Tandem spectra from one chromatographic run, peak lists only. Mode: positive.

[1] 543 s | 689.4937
strong (>30%): 689.4958
medium (5-30%): 158.9599 216.9208 226.9459 353.2267 409.2555
weak (<5%): 197.0716

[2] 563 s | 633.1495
strong (>30%): 633.1489
medium (5-30%): 226.9494 311.2930 631.4393
weak (<5%): 283.2589

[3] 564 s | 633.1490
strong (>30%): 633.1493
weak (<5%): 184.8887 225.0345 311.2929 329.2401 355.0681 357.0871

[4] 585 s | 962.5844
strong (>30%): 962.5874
medium (5-30%): 226.9465 683.3687 684.3714
weak (<5%): 352.9023 681.3381

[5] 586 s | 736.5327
strong (>30%): 736.5361
medium (5-30%): 184.0714 595.4762
weak (<5%): 185.0734 226.9504 597.4821 734.5644

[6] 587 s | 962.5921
strong (>30%): 962.5900
medium (5-30%): 681.3455 683.3534
weak (<5%): 682.3378 684.3714 736.5283

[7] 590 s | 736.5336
strong (>30%): 736.5336
medium (5-30%): 184.0704
weak (<5%): 90.9727 185.0751 200.9513 216.9205 226.9475 320.2554 482.3099 734.5548

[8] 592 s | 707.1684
strong (>30%): 707.1674
medium (5-30%): 184.8884 200.9486 226.9499
weak (<5%): 137.0544

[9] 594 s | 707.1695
strong (>30%): 707.1663
weak (<5%): 90.9743 184.8870 216.9216 371.1657 446.7109 705.5168

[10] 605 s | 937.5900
strong (>30%): 937.5890
weak (<5%): 123.0396 226.9483 681.3511

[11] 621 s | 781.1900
strong (>30%): 184.0708 781.1901
medium (5-30%): 86.0935 146.9805 158.9597 167.9788 218.9167 226.9482 320.8561 577.5146 599.4966 600.4996 723.4924 724.4999

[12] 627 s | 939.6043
strong (>30%): 939.6022
weak (<5%): 200.9556 216.9202 226.9444 526.9891 683.3594

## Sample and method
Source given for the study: food metagenome
Acquired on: maXis
Sample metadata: material: corn-soy-whey blend; method: C18 RP-UHPLC maXis positive; extract: ethanol
Data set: Peanut powders and RUSF
Repository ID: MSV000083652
